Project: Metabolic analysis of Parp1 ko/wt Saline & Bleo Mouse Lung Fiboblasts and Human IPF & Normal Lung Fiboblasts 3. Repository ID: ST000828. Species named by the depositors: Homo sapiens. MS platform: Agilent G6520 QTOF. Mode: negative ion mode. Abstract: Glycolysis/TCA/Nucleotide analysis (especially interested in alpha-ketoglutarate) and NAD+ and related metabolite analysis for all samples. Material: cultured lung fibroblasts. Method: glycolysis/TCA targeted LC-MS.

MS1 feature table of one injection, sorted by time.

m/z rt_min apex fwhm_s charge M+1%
882.020 11.50 5.1e2 24 - -
158.081 11.50 5.0e2 12 - -
263.053 11.52 9.1e2 50 - -
276.047 11.52 6.3e2 15 - -
325.017 11.54 7.8e2 11 - -
118.969 11.54 5.3e2 22 - -
317.087 11.54 5.2e2 8 - -
286.907 11.54 4.9e2 12 - -
235.177 11.55 8.5e2 38 - -
249.973 11.55 5.0e2 24 - -
269.243 11.55 4.7e2 9 - -
856.977 11.57 7.9e2 39 - -
174.991 11.57 6.9e2 20 - -
417.074 11.57 5.6e2 62 - -
136.891 11.59 4.5e2 9 - -
330.914 11.60 7.2e2 9 - -
286.912 11.60 6.3e2 16 - -
199.166 11.60 6.2e2 12 - -
299.002 11.62 9.3e2 40 - -
958.232 11.62 7.9e2 11 - -
174.954 11.62 5.0e2 21 - -
152.940 11.64 4.5e2 8 - -
199.804 11.65 4.3e2 17 - -
345.091 11.67 8.7e2 9 - -
199.169 11.67 7.1e2 6 - -
316.060 11.67 5.3e2 14 - -
1005.969 11.69 8.9e2 35 - -
262.058 11.70 4.7e2 11 - -
171.102 11.72 9.2e2 9 - -
279.231 11.72 6.5e2 42 - -
116.971 11.74 9.9e2 84 - -
177.035 11.74 6.5e2 33 - -
250.979 11.74 4.5e2 8 - -
208.069 11.75 6.4e2 9 - -
1007.991 11.75 6.0e2 38 - -
250.040 11.75 4.7e2 8 - -
197.806 11.77 8.3e2 12 - -
940.001 11.77 6.4e2 60 - -
276.048 11.77 5.9e2 88 - -
223.019 11.79 7.2e2 22 - -
209.932 11.80 5.5e2 36 - -
968.994 11.80 4.6e2 17 - -
142.021 11.85 6.1e2 15 - -
156.991 11.85 4.7e2 6 - -
305.021 11.87 9.8e2 24 - -
693.972 11.87 5.3e2 27 - -
271.084 11.87 5.2e2 12 - -
982.414 11.89 7.0e2 7 - -
136.934 11.89 5.2e2 41 - -
882.024 11.90 6.0e2 54 - -
288.906 11.90 5.3e2 14 - -
171.101 11.92 8.1e2 111 - -
192.955 11.92 4.4e2 8 - -
197.809 11.94 7.0e2 7 - -
195.811 11.94 5.6e2 43 - -
195.031 11.94 4.8e2 10 - -
909.054 11.95 5.1e2 64 - -
199.168 11.97 6.9e2 33 - -
129.091 11.97 5.9e2 16 - -
250.039 11.99 5.7e2 14 - -
197.804 12.02 8.4e2 14 - -
271.159 12.02 5.5e2 9 - -
329.093 12.02 4.8e2 12 - -
388.130 12.04 4.9e2 10 - -
286.912 12.05 8.2e2 25 - -
235.182 12.05 7.8e2 9 - -
152.938 12.05 5.5e2 31 - -
435.082 12.05 4.3e2 7 - -
263.050 12.07 9.1e2 11 - -
1045.996 12.07 4.6e2 11 - -
978.971 12.09 6.6e2 25 - -
312.909 12.09 6.3e2 27 - -
983.289 12.10 6.6e2 11 - -
223.021 12.10 6.6e2 33 - -
339.029 12.12 5.2e2 30 - -
116.072 12.14 5.9e2 31 - -
142.018 12.15 5.7e2 20 - -
288.908 12.17 5.7e2 7 - -
195.030 12.17 5.3e2 11 - -
263.055 12.19 8.7e2 17 - -
176.983 12.19 8.6e2 41 - -
159.843 12.19 5.1e2 8 - -
856.980 12.22 6.8e2 42 - -
728.995 12.22 6.7e2 56 - -
709.938 12.24 5.4e2 40 - -
173.956 12.25 5.4e2 33 - -
250.981 12.25 5.3e2 37 - -
194.903 12.25 4.4e2 12 - -
327.016 12.25 4.4e2 42 - -
156.988 12.27 4.8e2 5 - -
693.963 12.29 5.6e2 9 - -
909.054 12.29 4.6e2 23 - -
121.033 12.30 8.7e2 8 - -
195.034 12.30 6.3e2 21 - -
279.232 12.30 5.5e2 11 - -
227.201 12.32 8.6e2 23 - -
136.890 12.32 7.2e2 43 - -
1063.018 12.34 7.8e2 51 - -
286.914 12.34 6.9e2 6 - -
263.056 12.35 8.1e2 11 - -
197.809 12.35 6.5e2 17 - -
160.841 12.35 4.5e2 9 - -
115.038 12.35 4.5e2 14 - -
250.035 12.37 5.5e2 8 - -
121.030 12.39 9.3e2 15 - -
195.809 12.39 9.2e2 84 - -
989.005 12.39 5.2e2 11 - -
192.956 12.39 5.0e2 14 - -
1032.010 12.39 4.8e2 9 - -
174.990 12.40 5.2e2 22 - -
332.917 12.40 4.6e2 24 - -
142.019 12.42 5.6e2 19 - -
250.039 12.42 5.6e2 11 - -
288.906 12.42 5.1e2 18 - -
325.019 12.45 8.4e2 50 - -
197.805 12.47 7.1e2 5 - -
162.839 12.47 5.0e2 28 - -
263.052 12.50 8.6e2 21 - -
423.089 12.50 6.5e2 72 - -
487.292 12.52 5.6e2 15 - -
269.248 12.55 5.0e2 18 - -
176.984 12.57 6.8e2 12 - -
299.001 12.60 6.4e2 19 - -
156.986 12.60 4.4e2 8 - -
996.286 12.62 7.5e2 7 - -
909.062 12.62 6.3e2 9 - -
116.074 12.62 5.5e2 15 - -
192.959 12.62 4.8e2 10 - -
693.976 12.64 5.4e2 37 - -
209.932 12.64 5.2e2 7 - -
257.924 12.64 4.8e2 16 - -
136.889 12.65 5.1e2 8 - -
235.177 12.69 7.3e2 8 - -
136.892 12.70 5.3e2 19 - -
709.947 12.72 5.8e2 11 - -
728.996 12.72 5.8e2 53 - -
223.020 12.74 7.5e2 16 - -
1005.969 12.74 7.3e2 64 - -
909.053 12.74 6.2e2 29 - -
882.014 12.74 4.9e2 6 - -
253.214 12.75 6.4e2 12 - -
177.039 12.77 5.0e2 17 - -
345.088 12.79 7.6e2 50 - -
195.812 12.79 5.5e2 13 - -
271.153 12.79 5.1e2 12 - -
423.096 12.80 5.2e2 18 - -
316.061 12.82 6.5e2 46 - -
209.932 12.82 5.8e2 25 - -
1007.981 12.84 4.5e2 12 - -
882.021 12.85 5.1e2 41 - -
136.888 12.87 5.6e2 16 - -
161.841 12.87 5.3e2 26 - -
199.805 12.87 5.2e2 13 - -
248.039 12.89 9.5e2 7 - -
263.052 12.89 9.1e2 18 - -
176.987 12.89 8.6e2 21 - -
581.956 12.89 8.3e2 109 - -
978.974 12.89 7.1e2 16 - -
1176.233 12.89 6.6e2 55 - -
192.957 12.89 4.7e2 29 - -
197.807 12.90 8.9e2 47 - -
271.157 12.90 6.1e2 18 - -
152.936 12.92 5.2e2 12 - -
1007.999 12.92 4.4e2 12 - -
195.036 12.94 6.3e2 20 - -
173.955 12.94 5.3e2 20 - -
250.976 12.95 6.3e2 12 - -
129.091 12.97 7.0e2 60 - -
142.021 12.97 4.8e2 39 - -
286.913 13.02 9.5e2 12 - -
288.909 13.02 6.2e2 21 - -
332.917 13.02 6.1e2 8 - -
435.085 13.02 5.0e2 10 - -
160.839 13.04 5.1e2 22 - -
417.067 13.04 5.0e2 24 - -
856.980 13.05 6.1e2 26 - -
250.040 13.09 5.6e2 14 - -
487.284 13.12 5.6e2 15 - -
269.244 13.14 5.6e2 22 - -
940.000 13.14 5.4e2 28 - -
305.017 13.14 4.7e2 8 - -
159.844 13.15 4.8e2 55 - -
423.090 13.15 4.7e2 4 - -
174.990 13.19 8.3e2 23 - -
235.180 13.19 6.6e2 15 - -
136.890 13.19 5.2e2 13 - -
223.018 13.19 5.1e2 22 - -
195.029 13.19 4.8e2 11 - -
388.130 13.24 6.0e2 17 - -
116.072 13.25 8.2e2 21 - -
312.907 13.25 7.8e2 16 - -
177.036 13.25 5.7e2 16 - -
201.027 13.25 4.4e2 15 - -
121.031 13.27 9.2e2 50 - -
263.052 13.27 8.3e2 13 - -
209.935 13.27 7.1e2 6 - -
1063.019 13.27 6.4e2 57 - -
234.924 13.27 5.6e2 6 - -
235.176 13.30 6.0e2 19 - -
728.990 13.32 5.3e2 25 - -
136.893 13.32 5.0e2 7 - -
709.942 13.32 4.6e2 25 - -
470.253 13.34 7.4e2 74 - -
192.957 13.34 5.0e2 22 - -
271.158 13.35 6.0e2 11 - -
116.069 13.35 5.3e2 9 - -
417.071 13.37 4.4e2 7 - -
958.243 13.39 5.7e2 22 - -
201.030 13.39 4.3e2 5 - -
176.044 13.40 9.4e2 51 - -
305.021 13.40 6.5e2 33 - -
347.090 13.42 4.9e2 7 - -
253.218 13.44 6.0e2 15 - -
259.919 13.44 4.6e2 4 - -
330.923 13.47 7.8e2 8 - -
176.984 13.47 7.6e2 19 - -
129.091 13.47 5.3e2 13 - -
208.069 13.47 5.1e2 28 - -
263.048 13.49 7.5e2 32 - -
316.063 13.49 6.1e2 17 - -
709.946 13.49 4.7e2 9 - -
193.056 13.50 6.7e2 8 - -
156.990 13.50 4.4e2 6 - -
209.931 13.52 7.0e2 9 - -
235.182 13.52 6.8e2 9 - -
250.977 13.52 5.8e2 24 - -
195.808 13.55 7.9e2 34 - -
982.381 13.55 6.4e2 7 - -
129.093 13.55 5.3e2 6 - -
978.979 13.57 5.8e2 30 - -
162.838 13.59 4.9e2 36 - -
121.030 13.60 9.6e2 42 - -
882.027 13.60 4.9e2 23 - -
299.005 13.62 9.3e2 87 - -
984.006 13.65 8.4e2 7 - -
197.806 13.65 8.4e2 38 - -
223.016 13.67 5.4e2 8 - -
276.048 13.67 5.0e2 47 - -
271.155 13.67 4.6e2 28 - -
227.200 13.69 7.9e2 22 - -
339.028 13.69 5.8e2 17 - -
388.128 13.69 4.9e2 17 - -
417.071 13.70 5.5e2 16 - -
194.904 13.70 4.4e2 16 - -
142.020 13.72 5.9e2 11 - -
1008.008 13.72 4.6e2 10 - -
279.231 13.74 5.4e2 24 - -
173.959 13.75 6.5e2 10 - -
233.922 13.75 6.1e2 11 - -
92.927 13.75 4.5e2 26 - -
661.367 13.77 4.5e2 8 - -
171.135 13.79 9.3e2 17 - -
193.053 13.79 9.1e2 63 - -
253.218 13.79 7.0e2 7 - -
693.970 13.79 4.8e2 22 - -
235.178 13.80 8.2e2 21 - -
176.983 13.80 6.8e2 14 - -
423.090 13.80 4.6e2 33 - -
199.804 13.85 4.7e2 33 - -
435.081 13.85 4.4e2 11 - -
487.287 13.87 8.2e2 31 - -
234.922 13.87 7.6e2 22 - -
982.395 13.87 5.8e2 13 - -
269.246 13.87 5.1e2 13 - -
327.016 13.89 4.6e2 5 - -
234.919 13.90 8.7e2 5 - -
250.981 13.90 6.1e2 10 - -
339.032 13.90 5.9e2 30 - -
241.214 13.92 9.1e2 11 - -
250.036 13.92 4.8e2 14 - -
116.971 13.94 9.8e2 69 - -
129.089 13.94 5.5e2 19 - -
160.841 13.94 5.2e2 16 - -
978.969 13.94 4.7e2 22 - -
470.254 13.95 7.8e2 50 - -
263.054 13.99 7.4e2 16 - -
330.914 13.99 7.2e2 13 - -
173.957 13.99 6.5e2 32 - -
305.024 13.99 5.2e2 8 - -
1008.003 13.99 4.9e2 16 - -
327.014 13.99 4.4e2 8 - -
136.890 14.02 6.7e2 35 - -
312.907 14.04 9.3e2 41 - -
209.931 14.05 7.0e2 19 - -
276.049 14.05 5.3e2 14 - -
269.246 14.05 5.0e2 7 - -
581.957 14.07 8.5e2 47 - -
856.980 14.07 8.0e2 75 - -
693.968 14.07 7.5e2 12 - -
1176.235 14.07 6.8e2 77 - -
978.983 14.07 6.7e2 22 - -
212.931 14.07 5.8e2 8 - -
940.015 14.07 4.9e2 9 - -
994.022 14.07 4.4e2 22 - -
160.843 14.09 5.2e2 9 - -
513.296 14.09 4.6e2 22 - -
253.216 14.10 6.5e2 64 - -
208.072 14.10 5.8e2 17 - -
312.905 14.12 7.8e2 7 - -
271.157 14.12 6.5e2 22 - -
661.377 14.12 4.9e2 17 - -
195.033 14.12 4.7e2 14 - -
327.019 14.12 4.6e2 17 - -
1063.028 14.12 4.5e2 7 - -
197.807 14.13 8.7e2 27 - -
195.810 14.13 8.3e2 72 - -
305.021 14.13 4.9e2 6 - -
332.913 14.13 4.4e2 7 - -
174.989 14.15 7.5e2 60 - -
250.982 14.17 4.9e2 9 - -
882.024 14.18 6.0e2 43 - -
176.045 14.20 8.0e2 34 - -
345.087 14.20 7.3e2 24 - -
263.049 14.20 4.9e2 5 - -
208.070 14.22 5.7e2 19 - -
279.233 14.22 5.3e2 31 - -
250.039 14.22 4.7e2 17 - -
171.100 14.23 8.4e2 43 - -
227.203 14.23 8.2e2 9 - -
728.996 14.23 5.2e2 39 - -
314.906 14.23 4.6e2 8 - -
501.259 14.25 4.6e2 13 - -
1034.990 14.25 4.3e2 68 - -
223.021 14.27 6.2e2 29 - -
211.933 14.27 4.5e2 6 - -
1007.987 14.30 4.9e2 29 - -
305.021 14.30 4.8e2 11 - -
235.179 14.33 6.4e2 10 - -
199.169 14.35 5.1e2 17 - -
884.004 14.35 4.7e2 16 - -
663.355 14.35 4.5e2 15 - -
121.033 14.37 7.6e2 15 - -
1007.995 14.37 5.9e2 42 - -
195.036 14.37 4.8e2 7 - -
332.915 14.38 4.8e2 13 - -
316.067 14.38 4.6e2 9 - -
981.793 14.40 7.3e2 8 - -
327.013 14.40 6.1e2 12 - -
195.033 14.40 5.6e2 17 - -
211.929 14.40 5.0e2 9 - -
339.030 14.40 4.8e2 11 - -
250.032 14.40 4.5e2 7 - -
121.032 14.42 7.2e2 18 - -
162.837 14.42 5.3e2 31 - -
709.941 14.45 6.0e2 28 - -
227.201 14.47 8.7e2 54 - -
161.841 14.47 6.9e2 84 - -
194.905 14.47 6.6e2 41 - -
212.932 14.48 7.2e2 12 - -
423.092 14.48 4.9e2 14 - -
199.803 14.48 4.7e2 19 - -
197.807 14.50 9.1e2 81 - -
978.974 14.50 7.3e2 51 - -
635.352 14.52 5.9e2 32 - -
211.931 14.52 5.5e2 18 - -
513.294 14.52 4.5e2 19 - -
248.045 14.53 8.3e2 6 - -
316.061 14.53 6.6e2 64 - -
173.957 14.53 5.9e2 13 - -
728.994 14.53 4.6e2 24 - -
1063.022 14.55 5.4e2 25 - -
433.296 14.55 4.6e2 6 - -
290.902 14.55 4.5e2 16 - -
345.089 14.57 5.8e2 8 - -
287.910 14.57 5.2e2 28 - -
305.022 14.57 4.9e2 8 - -
489.281 14.57 4.8e2 18 - -
161.842 14.57 4.5e2 8 - -
129.090 14.62 5.5e2 39 - -
250.976 14.62 4.8e2 10 - -
276.046 14.62 4.6e2 8 - -
159.844 14.63 6.8e2 38 - -
958.232 14.65 7.1e2 9 - -
212.929 14.65 7.0e2 42 - -
279.231 14.65 5.3e2 22 - -
233.923 14.67 9.6e2 19 - -
755.982 14.67 9.6e2 52 - -
209.934 14.67 9.0e2 51 - -
287.907 14.67 6.8e2 9 - -
693.967 14.67 4.5e2 25 - -
513.291 14.68 5.1e2 18 - -
292.891 14.70 6.9e2 33 - -
176.984 14.70 5.1e2 10 - -
143.108 14.72 7.9e2 13 - -
661.370 14.72 4.6e2 14 - -
345.086 14.73 6.5e2 17 - -
116.071 14.75 6.8e2 61 - -
146.046 14.77 9.3e2 10 - -
192.956 14.77 6.0e2 57 - -
174.983 14.78 6.6e2 11 - -
276.049 14.80 5.0e2 20 - -
214.911 14.80 4.3e2 5 - -
366.885 14.82 4.7e2 13 - -
336.897 14.83 7.7e2 33 - -
909.054 14.83 6.3e2 58 - -
1063.019 14.83 5.7e2 38 - -
939.997 14.83 4.8e2 8 - -
693.972 14.83 4.6e2 40 - -
136.935 14.85 8.0e2 49 - -
248.044 14.85 7.8e2 28 - -
